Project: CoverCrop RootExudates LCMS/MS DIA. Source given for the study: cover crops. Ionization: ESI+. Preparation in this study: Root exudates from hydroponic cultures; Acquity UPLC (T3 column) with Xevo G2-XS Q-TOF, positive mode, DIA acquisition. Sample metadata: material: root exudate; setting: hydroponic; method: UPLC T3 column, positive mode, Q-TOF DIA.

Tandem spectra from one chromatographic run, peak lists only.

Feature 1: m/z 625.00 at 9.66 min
569.314:19 539.283:33 537.341:39 515.261:33 494.318:18 493.314:73 476.296:17 454.785:30 454.282:68 432.770:46 432.269:100 427.209:45 410.256:33 360.363:20 301.141:30 279.094:16 201.047:17 133.087:29

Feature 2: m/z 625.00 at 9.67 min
613.341:15 569.315:20 539.283:35 537.340:58 525.289:17 515.262:45 493.314:48 476.796:15 476.295:34 454.784:44 454.283:100 432.771:44 432.269:99 427.209:34 410.256:22 301.142:26 133.086:30 89.060:16

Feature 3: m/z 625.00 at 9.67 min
569.315:19 539.283:27 538.343:17 537.340:59 525.290:14 515.261:50 493.314:20 476.797:22 476.295:45 455.286:14 454.784:46 454.282:100 432.770:29 432.269:69 427.209:18 301.141:21 133.086:22 89.060:14

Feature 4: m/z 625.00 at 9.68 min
613.341:16 569.315:17 539.283:24 538.343:17 537.340:64 525.289:12 516.265:13 515.261:54 498.308:20 476.797:34 476.295:67 455.286:14 454.784:47 454.282:100 432.770:19 432.269:48 301.142:21 133.086:20

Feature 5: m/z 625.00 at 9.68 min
613.340:15 581.366:13 569.314:16 539.283:22 538.344:17 537.340:61 516.267:14 515.262:53 498.810:17 498.309:34 476.797:45 476.296:87 454.784:45 454.283:100 432.269:30 301.142:23 133.086:21 89.060:13

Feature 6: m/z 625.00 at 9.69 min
613.341:16 581.366:22 569.315:14 539.284:18 538.344:12 537.340:47 520.322:13 515.262:44 498.811:26 498.309:50 477.299:13 476.798:45 476.295:100 454.784:35 454.282:75 432.269:17 301.142:18 133.087:20

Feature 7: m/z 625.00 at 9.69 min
613.341:15 581.366:28 569.315:12 539.283:16 537.340:31 520.321:24 515.262:37 498.810:34 498.308:72 477.298:14 476.797:50 476.295:100 454.784:25 454.282:53 383.204:13 312.363:13 301.142:17 133.086:19

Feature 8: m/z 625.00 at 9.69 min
613.341:15 581.366:40 539.283:16 537.340:21 520.823:21 520.322:41 515.262:32 499.311:13 498.810:48 498.308:93 477.300:15 476.797:47 476.295:100 454.784:16 454.282:37 383.204:24 312.362:18 133.086:19

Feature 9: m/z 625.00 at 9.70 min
613.340:13 582.369:12 581.366:39 542.334:18 539.283:12 520.823:32 520.321:57 515.262:24 499.311:15 498.811:49 498.308:100 476.797:37 476.295:77 454.282:19 383.204:40 312.363:19 133.086:18 89.060:11

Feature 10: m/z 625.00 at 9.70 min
613.340:11 581.366:36 542.836:16 542.334:30 539.284:11 521.324:12 520.823:39 520.321:76 515.262:21 499.312:14 498.811:50 498.308:100 476.798:25 476.296:54 384.209:13 383.204:66 312.363:19 133.086:17

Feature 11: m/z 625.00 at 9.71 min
581.366:27 564.348:13 542.836:23 542.334:41 521.325:14 520.823:45 520.321:83 515.261:17 499.311:11 498.810:40 498.308:82 476.797:15 476.295:30 384.208:19 383.204:100 327.142:11 312.363:15 133.086:15

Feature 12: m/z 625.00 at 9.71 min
581.366:13 564.849:8 564.347:15 543.337:6 542.836:21 542.334:37 521.324:9 520.823:30 520.322:57 515.262:11 498.810:20 498.308:39 476.296:10 384.208:19 383.204:100 327.142:10 312.363:8 133.086:10

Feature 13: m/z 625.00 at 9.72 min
586.360:5 581.366:6 564.850:10 564.348:16 543.337:6 542.836:19 542.335:35 521.325:6 520.823:20 520.322:39 515.262:7 498.810:10 498.308:20 384.208:20 383.205:100 327.142:9 281.052:5 133.086:7

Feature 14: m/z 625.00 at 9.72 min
586.863:4 586.361:7 564.850:11 564.348:20 543.337:5 542.837:17 542.335:31 520.823:14 520.322:26 515.262:5 498.811:5 498.308:9 384.208:22 383.402:4 383.205:100 327.142:10 281.052:5 133.086:6

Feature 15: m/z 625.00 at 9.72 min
586.862:6 586.360:10 565.351:4 564.850:12 564.347:21 543.338:4 542.836:14 542.334:25 520.823:8 520.321:16 498.308:4 384.208:24 383.402:5 383.205:100 327.142:10 281.052:5 267.121:4 133.086:5

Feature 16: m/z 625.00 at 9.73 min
608.373:5 586.863:7 586.361:11 565.351:3 564.849:11 564.348:19 542.837:9 542.335:18 520.824:4 520.321:8 384.207:15 383.204:100 327.142:9 281.052:4 267.121:4 133.086:4

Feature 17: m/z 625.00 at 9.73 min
608.875:4 608.374:6 586.863:8 586.361:13 565.350:3 564.849:10 564.347:17 542.836:7 542.334:12 520.322:4 384.209:18 383.204:100 327.142:8 281.052:3 267.121:4 133.086:3

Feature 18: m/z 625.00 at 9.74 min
608.876:6 608.374:9 587.363:3 586.862:9 586.361:16 564.850:9 564.348:16 542.836:5 542.334:9 384.208:18 383.204:100 327.142:7 267.121:3 133.086:3

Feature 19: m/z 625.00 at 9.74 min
608.876:7 608.374:12 587.364:3 586.862:9 586.361:16 564.849:7 564.348:13 542.334:5 384.208:17 383.204:100 327.142:6 133.086:3

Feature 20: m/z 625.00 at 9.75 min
609.377:6 608.875:15 608.373:25 587.364:5 586.863:16 586.360:27 564.848:9 564.348:16 542.334:5 384.208:22 383.402:4 383.205:100 327.142:8 267.121:4 133.086:6

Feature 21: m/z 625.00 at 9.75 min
609.378:8 608.875:21 608.373:36 587.364:6 586.862:17 586.361:29 564.850:8 564.347:13 542.335:3 384.208:19 383.402:4 383.204:100 327.142:8 267.121:4 228.233:4 177.113:4 133.086:7 89.060:4

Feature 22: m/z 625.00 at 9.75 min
616.359:5 609.377:11 608.876:31 608.374:51 587.365:6 586.863:18 586.361:32 564.849:6 564.348:12 539.283:5 515.262:4 384.208:19 383.205:100 327.142:7 228.233:7 177.112:5 133.086:10 89.060:5

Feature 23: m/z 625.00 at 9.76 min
616.361:7 609.377:16 608.875:44 608.374:74 587.364:7 586.863:22 586.361:37 564.850:6 564.347:11 539.283:7 515.262:8 384.207:18 383.204:100 327.142:7 228.233:14 177.113:9 133.086:18 89.060:9

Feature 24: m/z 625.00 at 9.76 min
609.377:22 608.875:60 608.373:100 586.863:23 586.361:42 564.348:11 539.284:13 515.262:15 384.208:15 383.204:90 279.094:9 228.233:23 221.138:10 201.047:9 177.112:16 144.077:10 133.086:32 89.060:16

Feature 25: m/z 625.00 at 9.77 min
609.376:23 608.876:60 608.374:100 586.863:20 586.361:35 539.283:18 515.262:23 471.947:12 457.270:12 383.204:64 279.094:16 228.233:25 221.139:13 201.047:16 188.103:12 177.113:24 133.086:44 89.060:24

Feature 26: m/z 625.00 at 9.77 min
609.378:20 608.875:60 608.374:100 601.300:24 586.359:29 539.284:27 515.262:40 471.946:25 457.270:21 383.204:49 279.094:31 228.233:31 201.047:31 177.112:40 166.090:22 144.077:20 133.086:75 89.060:35

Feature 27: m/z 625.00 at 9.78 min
608.875:52 608.373:82 601.300:38 539.282:35 515.262:66 501.298:41 486.954:31 472.280:34 471.945:46 457.270:32 399.180:46 383.204:34 279.094:36 201.047:43 177.112:48 133.086:100 89.060:45 84.960:32

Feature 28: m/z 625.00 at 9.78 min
608.375:52 601.299:40 539.284:45 515.262:99 501.298:51 486.955:44 472.280:39 471.946:51 457.271:35 434.257:35 399.180:53 279.095:53 201.046:57 177.112:48 144.077:36 133.086:100 89.060:52 84.960:42

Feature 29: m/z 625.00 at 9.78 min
623.306:27 601.299:32 539.285:32 515.971:36 515.261:100 501.297:57 486.955:32 471.946:35 456.269:29 434.255:37 399.179:44 319.223:28 279.094:47 201.047:41 177.112:34 133.086:70 89.060:38 84.960:34

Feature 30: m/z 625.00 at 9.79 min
539.283:26 530.647:24 516.304:28 515.972:33 515.261:100 501.296:44 486.956:23 471.947:23 456.270:33 434.254:30 399.179:34 319.224:23 279.094:35 201.047:37 177.112:22 133.086:48 89.060:23 84.960:27
